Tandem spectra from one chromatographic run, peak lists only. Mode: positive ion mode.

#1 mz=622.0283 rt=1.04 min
mz,Relative
351.9577,23
393.9697,40
413.9768,29
415.9725,23
455.9882,33
475.9938,41
477.9901,76
540.0069,170
558.0190,53
622.0303,999

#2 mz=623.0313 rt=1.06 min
mz,Relative
331.9525,134
393.9695,242
413.9767,165
415.9724,156
455.9859,225
475.9923,243
477.9887,388
540.0050,999
558.0168,325
623.0317,979

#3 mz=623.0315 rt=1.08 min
mz,Relative
393.9700,223
413.9756,147
415.9715,135
455.9849,201
475.9931,241
477.9886,386
540.0045,999
541.0070,123
558.0146,326
623.0300,901

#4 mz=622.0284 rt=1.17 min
mz,Relative
331.9527,18
393.9703,33
413.9767,23
415.9705,20
455.9868,30
475.9940,38
477.9895,60
540.0052,148
558.0185,52
622.0293,999

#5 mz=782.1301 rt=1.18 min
mz,Relative
144.0802,999
145.0846,109
161.1068,74
622.0273,127

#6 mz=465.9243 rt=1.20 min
mz,Relative
127.0318,999
128.0404,180
141.0482,122
156.0562,95
185.0347,120
202.0630,637
203.0663,127
262.8689,156
264.8659,366
266.8622,82

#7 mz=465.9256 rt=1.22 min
mz,Relative
127.0326,999
128.0359,99
141.0479,247
156.0582,80
185.0390,173
202.0635,481
262.8715,165
264.8667,331
266.8611,88
465.9208,136

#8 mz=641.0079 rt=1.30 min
mz,Relative
177.0328,158
312.9267,130
333.1738,123
357.2234,121
475.8287,118
582.0288,120
602.0273,999
603.0240,279
622.2197,116
639.2636,132

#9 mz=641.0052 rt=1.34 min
mz,Relative
116.0733,162
222.0806,154
292.1275,138
321.1003,130
498.2741,136
602.0276,999
603.0210,282
639.1292,184
639.2508,191
640.9996,186

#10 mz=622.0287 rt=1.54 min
mz,Relative
393.9735,44
413.9793,24
415.9740,24
455.9896,35
475.9961,43
477.9918,64
540.0080,156
541.0106,24
558.0191,57
622.0308,999

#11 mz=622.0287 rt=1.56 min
mz,Relative
393.9705,37
413.9756,24
415.9722,22
455.9860,35
475.9933,45
477.9887,60
540.0046,155
541.0084,19
558.0159,56
622.0289,999

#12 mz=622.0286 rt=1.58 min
mz,Relative
393.9695,39
413.9754,22
415.9709,23
455.9859,33
475.9917,37
477.9868,59
540.0034,153
541.0048,22
558.0150,49
622.0266,999

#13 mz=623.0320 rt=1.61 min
mz,Relative
393.9683,235
413.9753,162
415.9708,149
455.9865,219
475.9917,274
477.9883,380
540.0040,999
541.0081,133
558.0161,364
623.0298,949

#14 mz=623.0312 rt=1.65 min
mz,Relative
393.9685,230
413.9774,146
415.9718,149
455.9872,195
475.9930,235
477.9885,380
540.0060,999
541.0084,117
558.0172,312
623.0314,865

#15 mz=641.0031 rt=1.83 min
mz,Relative
363.2167,95
375.0539,69
393.9993,76
521.9861,82
540.0012,157
582.0142,269
602.0268,999
603.0124,160
637.9761,73
641.0003,179

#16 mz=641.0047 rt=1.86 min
mz,Relative
242.1577,70
246.1327,81
268.0699,70
477.9873,68
481.3188,73
511.1556,74
582.0239,80
602.0173,999
603.0275,205
641.0090,143

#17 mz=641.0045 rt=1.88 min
mz,Relative
136.0770,74
245.1958,68
346.1198,71
540.0042,120
541.9973,74
582.0197,95
602.0280,999
603.0284,85
627.2226,68
641.0095,190

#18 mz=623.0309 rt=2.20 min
mz,Relative
331.9521,152
393.9680,231
413.9774,188
415.9708,181
455.9850,219
475.9933,287
477.9874,422
540.0043,999
558.0154,362
623.0309,931

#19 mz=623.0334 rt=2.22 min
mz,Relative
393.9691,248
413.9760,181
415.9708,146
455.9872,230
475.9925,259
477.9881,423
540.0057,999
541.0106,125
558.0168,340
623.0317,940

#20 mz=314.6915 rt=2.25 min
mz,Relative
112.0903,178
116.0723,249
128.1053,153
140.0808,162
172.1056,216
173.1272,999
197.1018,374
255.1419,254
272.1655,119
297.1703,106

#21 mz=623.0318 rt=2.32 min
mz,Relative
331.9531,108
393.9692,213
413.9768,133
415.9720,141
455.9872,202
475.9927,231
477.9875,386
540.0049,999
558.0166,311
623.0316,888

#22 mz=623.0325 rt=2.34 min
mz,Relative
393.9695,216
413.9761,120
415.9721,149
455.9865,197
475.9927,189
477.9890,370
540.0049,999
541.0096,122
558.0170,331
623.0323,950

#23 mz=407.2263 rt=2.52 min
mz,Relative
102.0562,279
120.0800,274
129.1034,407
148.0607,653
201.1249,360
227.1040,324
233.1638,300
253.1669,999
270.1887,479
369.2607,373

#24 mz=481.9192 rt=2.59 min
mz,Relative
110.0724,25
120.0791,45
127.0325,999
128.0343,55
143.0279,34
217.0491,49
262.8688,212
264.8679,547
265.8665,46
266.8654,198

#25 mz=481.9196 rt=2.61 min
mz,Relative
120.0796,139
127.0326,999
128.0350,98
129.1037,88
136.0736,75
144.0368,76
148.0614,56
262.8726,250
264.8681,570
266.8639,175

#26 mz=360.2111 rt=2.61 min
mz,Relative
102.0560,282
110.0725,248
120.0772,289
132.1034,480
183.1130,262
197.1275,841
201.1219,999
215.1367,285
229.1184,311
243.1352,685

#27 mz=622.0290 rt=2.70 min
mz,Relative
331.9518,20
393.9693,35
413.9754,22
415.9723,23
455.9869,34
475.9921,37
477.9891,62
540.0057,155
558.0166,50
622.0288,999

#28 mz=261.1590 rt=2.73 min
mz,Relative
110.0705,39
120.0811,45
143.0722,58
145.0499,31
160.0751,999
161.0795,70
170.0593,182
171.0601,29
202.0877,137
203.0871,63

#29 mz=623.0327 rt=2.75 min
mz,Relative
331.9531,117
393.9684,235
413.9745,137
415.9706,131
455.9863,210
475.9907,234
477.9880,394
540.0049,999
558.0154,289
623.0306,842

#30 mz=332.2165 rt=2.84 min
mz,Relative
110.0732,105
112.1128,46
120.0455,58
120.0794,188
128.1054,142
129.1020,79
136.0775,47
157.0828,46
173.1283,999
174.1366,55

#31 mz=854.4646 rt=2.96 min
mz,Relative
197.1289,355
215.1403,313
230.1135,665
325.1867,999
326.1693,664
415.2158,478
440.2485,824
441.2507,317
739.3983,444
854.4619,370

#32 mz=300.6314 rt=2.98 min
mz,Relative
110.0718,517
116.0716,443
120.0795,195
185.1664,143
235.0938,148
241.1079,442
248.1101,108
263.1170,999
264.1207,206
299.1076,116

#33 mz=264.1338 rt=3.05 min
mz,Relative
105.0692,90
121.0664,129
135.0822,156
146.0594,231
148.0514,103
148.0748,266
180.1009,999
217.0820,156
232.1067,703
233.1124,178

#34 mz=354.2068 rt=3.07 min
mz,Relative
169.1333,276
197.1271,231
221.1041,367
239.1162,128
249.0958,545
250.0814,218
263.1133,396
267.1090,999
268.1095,152
346.1516,131

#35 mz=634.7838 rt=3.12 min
mz,Relative
166.0602,304
185.0729,380
221.1025,282
235.1181,888
249.0983,788
336.1300,999
393.1619,258
490.2165,704
491.2241,256
633.2802,844

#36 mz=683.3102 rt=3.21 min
mz,Relative
173.0916,999
229.1214,226
235.1192,284
249.1005,194
256.1068,159
328.1817,208
336.1272,253
490.2139,225
633.2767,299
634.2691,175

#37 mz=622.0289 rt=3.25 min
mz,Relative
331.9534,20
393.9696,34
415.9720,23
455.9865,34
475.9938,39
477.9887,62
540.0052,153
541.0079,20
558.0161,48
622.0288,999

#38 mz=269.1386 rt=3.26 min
mz,Relative
130.0667,31
155.0621,24
156.0672,23
171.0914,104
226.0985,20
239.0949,37
253.1083,47
254.1151,999
255.1185,171
269.1386,239

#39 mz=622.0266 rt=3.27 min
mz,Relative
331.9502,22
393.9669,41
413.9723,25
415.9683,24
455.9829,38
475.9900,41
477.9864,65
540.0019,178
558.0134,58
622.0259,999

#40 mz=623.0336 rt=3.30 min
mz,Relative
393.9735,211
413.9786,144
415.9751,130
455.9890,199
475.9961,244
477.9916,412
540.0073,999
541.0107,136
558.0201,344
623.0329,996

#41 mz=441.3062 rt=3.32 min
mz,Relative
116.0711,333
178.0719,203
179.0542,76
185.1639,999
186.1659,128
213.1586,736
214.1602,83
229.1521,196
262.8670,79
264.8690,167

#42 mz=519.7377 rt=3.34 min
mz,Relative
110.0697,351
120.0818,385
159.0918,365
185.0696,236
207.0800,186
215.1341,198
223.1489,188
226.1206,224
252.1111,999
283.0769,356

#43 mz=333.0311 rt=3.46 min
mz,Relative
120.0807,50
130.0668,60
156.0673,70
184.0634,57
184.0839,56
233.9804,37
234.9730,58
254.1145,999
255.1189,112
333.0356,210

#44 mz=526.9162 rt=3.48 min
mz,Relative
110.0704,662
120.0798,999
121.0852,104
157.0771,212
159.0905,112
167.0898,103
185.0715,307
186.0786,153
225.0620,112
269.1300,275

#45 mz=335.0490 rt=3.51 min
mz,Relative
126.0639,101
128.0825,999
129.0852,87
158.0817,66
207.9759,238
209.9725,54
236.9937,62
254.1175,238
255.1238,52
335.0452,132

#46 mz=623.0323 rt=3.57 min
mz,Relative
331.9528,141
393.9709,229
413.9759,159
415.9709,143
455.9873,203
475.9914,252
477.9895,369
540.0058,999
558.0163,311
623.0324,854

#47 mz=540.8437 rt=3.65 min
mz,Relative
136.0785,210
155.0825,292
159.0934,161
185.0906,166
203.1400,291
239.1525,277
262.8685,999
264.8709,364
284.1245,301
538.3750,339

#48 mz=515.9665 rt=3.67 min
mz,Relative
120.0796,193
136.0620,495
201.1264,110
264.8722,203
266.8625,117
397.9279,156
398.9280,110
399.9232,999
400.9231,211
401.9107,285

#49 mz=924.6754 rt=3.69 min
mz,Relative
120.0837,76
166.0956,42
213.0888,44
216.1353,55
381.2093,69
543.1652,48
921.4427,61
922.0156,999
923.0117,283
924.6699,171

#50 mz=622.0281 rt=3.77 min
mz,Relative
331.9511,20
393.9698,34
413.9746,25
415.9706,25
455.9850,34
475.9920,36
477.9864,61
540.0038,157
558.0153,51
622.0284,999

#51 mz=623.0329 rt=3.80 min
mz,Relative
393.9676,231
413.9750,157
415.9692,142
455.9853,228
475.9913,252
477.9864,389
540.0040,999
541.0052,126
558.0156,329
623.0304,881

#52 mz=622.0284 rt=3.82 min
mz,Relative
331.9543,19
393.9703,35
413.9779,25
415.9702,24
455.9873,32
475.9935,36
477.9891,57
540.0059,151
558.0160,50
622.0292,999

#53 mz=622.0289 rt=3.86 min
mz,Relative
331.9526,21
393.9691,39
413.9756,26
415.9716,24
455.9857,32
475.9912,42
477.9875,69
540.0048,161
558.0155,56
622.0284,999

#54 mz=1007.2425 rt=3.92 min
mz,Relative
186.0733,19
203.0938,39
931.1367,21
949.6954,22
957.0614,16
957.6725,17
997.0269,19
1003.4918,19
1004.5398,20
1007.2347,999

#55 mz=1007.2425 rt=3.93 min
mz,Relative
136.0739,25
200.1231,24
203.1008,31
213.1147,29
898.9377,22
950.1380,22
978.9643,29
1003.9737,25
1004.2739,23
1007.2374,999

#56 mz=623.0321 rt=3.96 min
mz,Relative
331.9519,127
393.9702,218
413.9760,140
415.9726,152
455.9863,197
475.9920,226
477.9873,380
540.0053,999
558.0158,316
623.0315,795

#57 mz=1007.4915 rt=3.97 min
mz,Relative
228.1315,60
272.1903,61
278.0731,57
330.7038,64
435.1700,57
930.8344,72
978.6894,57
988.0897,57
990.8453,57
1007.4891,999

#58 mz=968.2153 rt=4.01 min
mz,Relative
183.1483,67
187.1464,197
188.1451,69
203.1012,999
204.1031,188
215.1386,95
910.4396,130
910.9275,102
911.1838,150
968.2053,195

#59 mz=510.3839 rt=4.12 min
mz,Relative
132.0779,10
218.1894,18
230.1875,452
231.1918,60
232.1985,12
281.1970,163
282.2017,43
295.2167,18
508.3633,17
510.3817,999

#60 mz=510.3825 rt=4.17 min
mz,Relative
118.0669,11
130.0628,11
218.1861,13
230.1895,455
231.1927,83
281.1993,198
282.2044,46
283.2141,25
508.3660,10
510.3836,999

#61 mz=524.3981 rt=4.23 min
mz,Relative
230.1892,372
231.1932,65
242.1884,11
244.2046,25
293.2009,28
295.2139,127
296.2170,32
335.2450,27
522.3823,126
524.3981,999

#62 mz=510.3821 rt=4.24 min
mz,Relative
130.0634,17
218.1898,14
230.1895,585
231.1478,14
231.1939,67
281.1982,207
282.2039,40
283.2135,17
295.2173,18
510.3840,999

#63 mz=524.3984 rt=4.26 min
mz,Relative
230.1890,388
231.1928,65
244.2044,23
293.2016,19
295.2159,128
296.2193,22
335.2478,32
336.2542,15
522.3837,93
524.3984,999

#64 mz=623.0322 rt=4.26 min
mz,Relative
393.9694,202
413.9757,155
415.9714,141
455.9863,193
475.9921,223
477.9888,365
540.0050,968
541.0084,129
558.0151,290
623.0321,999

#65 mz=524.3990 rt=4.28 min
mz,Relative
230.1894,396
231.1935,55
244.2034,24
293.1962,21
295.2148,143
296.2184,33
335.2460,34
377.2931,11
522.3838,85
524.3993,999

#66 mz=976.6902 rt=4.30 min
mz,Relative
120.0792,172
183.1473,157
211.1421,125
308.1911,124
923.8996,341
924.1588,230
924.4037,261
924.6524,289
948.4126,170
976.6904,999

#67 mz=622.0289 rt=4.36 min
mz,Relative
331.9530,20
393.9696,31
413.9753,26
415.9732,21
455.9876,32
475.9930,31
477.9887,66
540.0048,158
558.0171,54
622.0289,999

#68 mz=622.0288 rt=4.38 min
mz,Relative
331.9525,21
393.9691,34
413.9754,26
415.9710,22
455.9861,33
475.9942,40
477.9885,56
540.0057,147
558.0162,53
622.0283,999

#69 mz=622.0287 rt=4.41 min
mz,Relative
393.9697,36
413.9737,24
415.9717,24
455.9870,34
475.9934,34
477.9894,62
540.0054,161
541.0082,21
558.0174,52
622.0286,999

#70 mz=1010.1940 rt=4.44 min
mz,Relative
344.1872,99
391.1667,99
914.1462,95
952.4160,98
996.1434,103
1002.9459,106
1005.4447,254
1006.2088,135
1006.3878,141
1010.1978,999

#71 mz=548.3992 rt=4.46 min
mz,Relative
106.0668,21
130.0583,19
230.1882,170
231.1968,21
268.2053,347
269.2075,61
281.2011,114
282.2074,23
319.2173,39
548.3991,999

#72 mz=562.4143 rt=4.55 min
mz,Relative
172.1138,21
229.9660,12
244.2041,28
268.2043,459
269.2090,85
295.2167,127
296.2225,31
373.2669,20
560.4017,46
562.4160,999

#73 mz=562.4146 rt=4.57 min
mz,Relative
227.9613,33
229.9609,49
244.2053,43
268.2057,500
269.2112,94
295.2149,167
296.2206,43
373.2643,43
560.3950,44
562.4152,999

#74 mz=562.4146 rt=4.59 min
mz,Relative
132.0810,20
244.2067,18
245.2094,17
268.2062,370
269.2081,83
295.2154,132
296.2196,32
373.2582,21
560.3956,51
562.4152,999

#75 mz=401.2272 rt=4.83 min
mz,Relative
107.0477,88
133.9695,84
133.9844,109
237.1034,101
256.1277,159
273.1415,80
290.9278,82
302.1369,82
341.2232,114
401.2309,999

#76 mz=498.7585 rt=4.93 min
mz,Relative
110.0717,329
120.0822,169
166.0634,208
203.0832,450
207.1224,240
235.1212,999
257.1399,186
269.1086,172
285.1364,199
491.2081,220

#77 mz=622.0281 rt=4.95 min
mz,Relative
331.9537,22
393.9696,40
413.9756,24
415.9719,26
455.9883,38
475.9915,38
477.9902,62
540.0065,173
558.0177,56
622.0297,999

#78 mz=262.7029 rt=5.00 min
mz,Relative
106.0680,219
117.0587,96
117.0721,100
118.0669,104
132.0649,99
148.1142,242
168.1254,106
230.1910,999
231.1904,157
232.2165,98

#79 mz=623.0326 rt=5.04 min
mz,Relative
393.9710,245
413.9762,170
415.9707,140
455.9869,224
475.9930,252
477.9880,394
540.0049,999
541.0087,117
558.0162,343
623.0316,873

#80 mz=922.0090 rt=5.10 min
mz,Relative
147.0647,44
177.0993,60
274.1786,44
301.1327,54
346.2030,51
377.2225,57
419.2658,46
443.1959,49
540.3127,46
922.0049,999

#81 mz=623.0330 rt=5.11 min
mz,Relative
331.9527,145
393.9691,259
413.9778,160
415.9709,143
455.9870,219
475.9920,199
477.9886,405
540.0044,999
558.0161,335
623.0312,874

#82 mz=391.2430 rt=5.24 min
mz,Relative
120.0821,151
145.0991,33
161.0537,33
179.0662,56
201.0929,57
238.0744,33
239.1425,39
263.1613,40
373.2354,45
391.2440,999

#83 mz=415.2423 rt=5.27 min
mz,Relative
95.0479,53
137.0587,48
199.1089,51
251.1108,65
294.2770,75
341.1313,46
373.1725,52
397.2435,85
413.3176,47
415.2414,999

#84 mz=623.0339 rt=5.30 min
mz,Relative
393.9676,248
413.9744,138
415.9694,172
455.9849,219
475.9902,251
477.9865,390
540.0026,999
541.0063,122
558.0143,302
623.0283,920

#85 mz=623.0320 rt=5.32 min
mz,Relative
331.9533,147
393.9710,247
413.9762,170
415.9721,158
455.9867,239
475.9925,243
477.9884,434
540.0059,999
558.0160,336
623.0328,927

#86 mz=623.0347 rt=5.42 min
mz,Relative
393.9688,244
413.9773,144
415.9702,140
455.9837,205
475.9937,254
477.9864,390
540.0037,962
541.0076,148
558.0184,300
623.0317,999

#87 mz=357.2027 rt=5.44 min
mz,Relative
105.0729,67
121.1086,69
131.0844,104
135.1194,126
179.0647,103
181.0771,73
187.1103,81
188.1203,75
213.0483,100
357.2034,999

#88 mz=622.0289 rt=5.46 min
mz,Relative
393.9686,40
413.9756,24
415.9707,19
455.9854,40
475.9924,34
477.9879,59
540.0057,154
541.0098,19
558.0163,56
622.0290,999

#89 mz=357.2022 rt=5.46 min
mz,Relative
105.0692,92
109.0671,119
131.0929,98
145.0985,95
159.1216,67
201.1241,75
210.0980,77
230.1885,68
295.2134,66
357.1990,999

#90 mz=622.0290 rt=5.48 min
mz,Relative
331.9523,22
393.9702,36
413.9761,25
415.9723,23
455.9857,31
475.9938,38
477.9897,65
540.0049,153
558.0172,51
622.0289,999

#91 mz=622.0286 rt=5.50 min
mz,Relative
393.9697,41
413.9764,27
415.9715,24
455.9874,37
475.9917,38
477.9892,67
540.0062,161
541.0090,19
558.0170,53
622.0284,999

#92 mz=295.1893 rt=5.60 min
mz,Relative
95.0871,186
133.1014,186
135.0789,120
137.0592,999
138.0650,367
147.1203,211
149.0947,104
161.0962,102
213.1659,138
293.2124,205

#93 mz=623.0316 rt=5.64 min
mz,Relative
331.9513,122
393.9691,246
413.9761,160
415.9722,156
455.9858,193
475.9920,232
477.9882,378
540.0056,955
558.0165,361
623.0319,999

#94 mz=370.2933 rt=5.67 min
mz,Relative
99.0454,999
102.0651,51
147.1141,48
185.0978,46
195.1413,47
195.1749,119
311.2169,143
327.1959,58
341.1153,46
370.2891,113

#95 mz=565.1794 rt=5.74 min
mz,Relative
105.0720,25
184.0744,266
217.0777,28
218.0944,27
230.0974,22
246.0871,45
258.0872,999
259.0905,130
272.1077,26
333.0267,22

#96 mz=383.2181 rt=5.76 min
mz,Relative
137.0466,69
171.0373,68
184.0662,86
201.0502,102
205.0803,180
271.0777,70
275.2092,69
349.2658,69
380.3033,86
383.2167,999

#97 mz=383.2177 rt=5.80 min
mz,Relative
99.0477,112
107.0769,65
115.0445,51
145.1016,57
179.1441,49
205.0805,56
235.0664,55
243.0590,51
381.1961,82
383.2160,999

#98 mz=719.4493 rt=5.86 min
mz,Relative
237.0099,200
359.2166,699
360.2181,163
361.2371,75
371.2175,100
381.1987,84
383.2152,999
384.2256,215
385.2336,707
409.0238,130

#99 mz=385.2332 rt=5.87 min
mz,Relative
134.0739,78
157.1003,81
163.1425,70
173.1284,72
207.0952,72
227.1368,72
325.1651,86
357.1738,85
383.2231,139
385.2313,999

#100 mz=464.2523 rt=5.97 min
mz,Relative
175.1152,27
193.1266,33
328.1879,68
428.2754,999
429.2797,268
430.2844,26
464.2529,197

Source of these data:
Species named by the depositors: Coral
Instrument: Q Exactive
Study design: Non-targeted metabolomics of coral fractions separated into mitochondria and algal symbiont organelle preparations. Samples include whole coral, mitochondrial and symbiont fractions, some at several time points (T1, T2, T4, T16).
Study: Coral Organelles
